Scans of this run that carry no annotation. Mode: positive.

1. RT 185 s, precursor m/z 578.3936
Mass      INTENSITY
-------------------
59.061    3
60.082    2
74.097    2
86.097    11
104.108   5
125.000   6
184.074   100
185.078   2
502.331   1
520.342   27
521.344   4

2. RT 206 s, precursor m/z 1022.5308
Mass      INTENSITY
-------------------
78.952    1
83.050    38
91.931    13
104.107   2
105.071   3
119.050   8
157.102   7
172.197   2
175.016   6
227.047   7
257.056   5
283.110   7
313.121   40
314.125   3
369.184   3
433.179   47
434.180   4
445.788   2
460.672   2
489.242   62
490.244   9
511.220   2
534.300   100
535.302   21
562.171   2
620.372   2
758.956   2

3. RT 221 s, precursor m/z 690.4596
Mass      INTENSITY
-------------------
57.071    4
59.061    9
83.050    1
91.929    3
188.084   1
203.108   17
259.170   100
260.173   11
331.087   3
617.211   1
673.281   5

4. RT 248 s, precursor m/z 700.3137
Mass      INTENSITY
-------------------
57.071    3
59.061    4
83.050    3
91.933    2
147.117   2
148.121   2
337.024   3
338.028   4
339.029   3
394.091   1
395.093   1
471.126   1
526.188   2
527.189   5
528.193   1
582.247   3
583.251   9
584.252   2
638.309   2
639.314   11
640.316   5
659.289   100
660.292   24

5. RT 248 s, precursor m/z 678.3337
Mass      INTENSITY
-------------------
57.071    17
83.050    27
91.055    4
133.102   2
141.070   4
147.117   26
151.016   3
159.081   3
161.133   2
163.016   4
169.076   3
175.016   4
227.047   4
239.047   9
260.993   2
295.111   3
337.024   57
338.028   4
393.087   25
394.091   3
413.057   2
469.119   11
525.182   43
526.186   7
581.245   71
582.248   13
637.307   100
638.311   21

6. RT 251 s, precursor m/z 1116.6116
Mass      INTENSITY
-------------------
89.920    5
91.932    7
104.108   7
109.102   4
155.010   5
184.074   8
308.296   5
339.290   89
394.102   4
419.259   5
462.298   24
480.311   100
481.318   7
551.553   4
552.403   4

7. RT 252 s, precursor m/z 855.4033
Mass      INTENSITY
-------------------
73.920    4
91.932    13
120.081   7
142.063   5
164.923   4
189.032   17
190.085   5
218.154   100
219.158   18
293.128   5
323.138   17
401.210   9
441.203   52
487.164   45
638.624   5
693.329   8
855.408   90

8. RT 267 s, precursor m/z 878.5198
Mass      INTENSITY
-------------------
70.066    2
72.081    5
91.933    3
96.082    3
98.097    3
100.113   1
109.866   1
111.092   2
122.097   1
124.112   1
137.107   1
139.124   38
150.128   2
152.144   3
153.139   8
165.139   15
166.123   2
167.155   7
184.073   1
193.171   5
208.182   1
210.197   100
210.218   2
211.158   2
211.199   6
642.887   2
650.227   1
691.310   2

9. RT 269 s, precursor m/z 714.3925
Mass      INTENSITY
-------------------
57.071    10
83.050    51
91.928    3
91.934    4
129.070   4
147.081   2
147.117   8
175.016   5
181.027   79
182.030   2
189.032   22
227.047   13
239.048   2
241.063   6
245.095   7
257.058   5
283.111   8
313.121   30
314.125   2
369.184   50
370.186   5
557.206   19
558.215   4
613.272   26
614.274   2
669.334   100
670.337   25
714.391   23

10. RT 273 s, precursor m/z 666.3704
Mass      INTENSITY
-------------------
57.071    3
59.061    5
69.031    1
69.036    5
83.050    12
91.933    1
147.117   4
184.074   2
195.042   2
227.046   3
253.136   2
377.091   1
433.155   14
434.155   1
565.251   10
566.254   3
621.313   100
622.318   19
666.367   1

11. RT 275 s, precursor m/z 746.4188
Mass      INTENSITY
-------------------
55.055    2
57.071    6
59.061    3
71.050    8
77.930    3
83.050    34
91.929    2
101.060   6
113.001   3
129.070   2
147.081   3
189.032   100
190.035   4
241.063   42
242.066   3
245.094   53
246.097   3
257.095   2
297.126   2
301.158   2
345.147   2
401.210   80
402.214   11
701.360   63
702.363   19

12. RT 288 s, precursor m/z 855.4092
Mass      INTENSITY
-------------------
83.050    4
88.113    4
91.931    12
95.047    4
115.999   3
120.081   5
122.980   3
184.074   3
185.069   5
189.032   17
249.040   6
289.812   4
323.140   12
401.211   7
423.192   5
441.203   47
442.204   4
487.163   31
614.592   3
649.252   4
693.329   4
839.972   4
855.409   100

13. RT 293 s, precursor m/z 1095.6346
Mass      INTENSITY
-------------------
86.097    3
91.929    1
91.934    1
104.108   6
184.074   17
427.244   2
427.304   100
427.348   2
428.309   13
428.368   2
546.352   4
691.316   32
692.317   8
868.537   1

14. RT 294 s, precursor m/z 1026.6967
Mass      INTENSITY
-------------------
86.097    3
88.076    4
104.108   4
106.087   1
125.000   1
184.074   14
340.357   2
358.369   100
359.373   14
546.353   4
691.311   2
803.391   1
859.916   1

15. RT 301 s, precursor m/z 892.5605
Mass      INTENSITY
-------------------
66.007    3
73.029    2
86.097    3
91.930    22
104.107   6
138.876   3
139.848   3
163.040   62
184.074   16
199.239   2
203.107   15
219.102   100
219.175   9
220.105   5
248.251   3
259.170   92
260.173   5
394.242   3
615.956   3
633.723   3
651.285   4
745.395   4
763.409   3
783.617   3
815.781   3
835.657   3
878.161   3
892.554   11

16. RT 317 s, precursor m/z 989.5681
Mass      INTENSITY
-------------------
86.097    3
125.001   2
184.074   12
353.267   9
659.290   100
660.293   19
677.301   2
700.312   2
914.509   5
915.516   5

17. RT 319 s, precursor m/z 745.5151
Mass      INTENSITY
-------------------
56.966    2
59.061    23
71.975    2
73.029    3
89.061    2
91.929    3
97.135    2
153.872   2
177.010   2
184.074   2
189.032   2
217.817   2
295.195   19
313.206   100
314.210   8
331.217   51
332.221   2
369.232   4
370.236   2
387.242   11
401.208   7
415.238   46
416.240   7
461.905   2
607.463   2
625.473   8
699.505   8
701.358   8

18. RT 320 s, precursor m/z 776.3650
Mass      INTENSITY
-------------------
59.061    1
74.097    12
88.113    1
91.933    2
114.089   1
139.124   25
140.069   100
140.105   1
140.127   3
141.072   3
184.074   2

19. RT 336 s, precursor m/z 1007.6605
Mass      INTENSITY
-------------------
86.097    19
91.933    10
104.108   4
111.977   2
125.001   15
184.074   100
185.077   8
314.923   2
521.808   2
543.899   2
610.365   2
751.207   2
766.412   3
853.131   2

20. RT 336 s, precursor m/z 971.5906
Mass      INTENSITY
-------------------
86.097    10
91.929    2
91.934    1
107.949   1
107.957   4
108.068   2
125.000   5
184.074   46
185.078   3
219.176   3
259.171   1
301.180   3
369.204   5
371.224   1
385.201   4
443.243   4
459.243   1
489.250   1
529.278   8
677.414   1
693.397   7
694.405   3
715.514   1
719.415   3
898.517   1
915.531   1
936.496   1
971.590   100

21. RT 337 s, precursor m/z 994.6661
Mass      INTENSITY
-------------------
86.097    12
91.929    10
104.108   2
125.000   5
132.905   5
184.074   44
188.084   2
203.107   16
219.175   2
221.833   1
259.170   100
260.173   12
272.224   1
296.846   1
390.282   1
449.335   1
499.174   1
535.007   1
539.214   1
665.481   2
666.473   1
994.668   31

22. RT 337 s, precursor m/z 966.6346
Mass      INTENSITY
-------------------
86.097    2
184.074   8
188.084   4
203.107   19
219.175   1
259.170   100
260.173   11
539.229   1
595.288   1
637.411   2

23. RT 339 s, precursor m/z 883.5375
Mass      INTENSITY
-------------------
78.022    3
86.097    6
91.928    14
91.934    15
104.919   3
163.113   5
184.074   58
189.032   13
219.175   27
323.141   7
441.203   29
487.165   26
548.858   4
883.529   100

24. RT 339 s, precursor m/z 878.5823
Mass      INTENSITY
-------------------
83.050    38
91.928    9
91.934    9
107.050   49
149.061   23
159.081   6
163.112   100
164.116   5
184.074   31
205.124   5
219.175   48
267.124   4
415.175   67
471.241   45
472.242   10
527.303   68
528.307   12
563.229   16
581.236   14
583.354   4
619.291   13
637.303   21
675.352   15
676.362   5
693.365   28
694.366   5
731.416   14
749.422   11

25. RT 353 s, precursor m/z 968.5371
Mass      INTENSITY
-------------------
71.073    2
85.015    2
86.097    17
91.928    1
91.933    2
104.108   2
123.978   2
125.001   11
184.074   100
185.005   2
185.076   2
260.859   2
636.153   2
732.189   2
837.065   2
968.540   15

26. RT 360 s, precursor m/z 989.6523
Mass      INTENSITY
-------------------
79.058    3
86.097    33
91.928    3
91.933    4
101.933   3
125.000   7
136.111   3
146.982   4
184.074   100
465.173   4
477.333   4
536.534   4
690.208   4
699.513   16

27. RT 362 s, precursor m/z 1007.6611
Mass      INTENSITY
-------------------
71.074    4
86.051    4
86.097    22
91.932    8
99.854    3
125.000   16
137.914   4
163.040   6
184.074   100
211.002   4
219.102   25
219.175   8
256.735   4
259.171   34
387.835   4
389.777   3
422.442   4
500.556   4
847.552   6
866.966   5
892.446   4
933.587   15
934.593   8
1007.655  21

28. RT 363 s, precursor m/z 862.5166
Mass      INTENSITY
-------------------
60.082    1
71.074    1
73.029    1
86.097    18
91.930    3
104.108   1
125.000   10
184.074   100
185.077   2
862.515   12

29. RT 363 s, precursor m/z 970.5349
Mass      INTENSITY
-------------------
71.074    1
86.097    19
91.931    5
125.000   12
184.074   100
185.077   5
219.175   3
858.446   3
869.518   2
896.510   2
897.515   21
898.516   2
915.526   2
970.533   20

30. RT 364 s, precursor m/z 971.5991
Mass      INTENSITY
-------------------
71.074    2
86.097    22
91.928    1
91.933    3
98.985    1
104.108   3
125.000   15
184.074   100
185.077   6
219.175   9
814.479   1
857.442   8
858.452   11
859.456   7
860.454   2
869.525   9
870.514   1
896.503   6
897.514   52
898.519   20
914.509   2
915.512   6
954.580   2

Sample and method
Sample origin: Homo sapiens
Acquired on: Q-Exactive
Preparation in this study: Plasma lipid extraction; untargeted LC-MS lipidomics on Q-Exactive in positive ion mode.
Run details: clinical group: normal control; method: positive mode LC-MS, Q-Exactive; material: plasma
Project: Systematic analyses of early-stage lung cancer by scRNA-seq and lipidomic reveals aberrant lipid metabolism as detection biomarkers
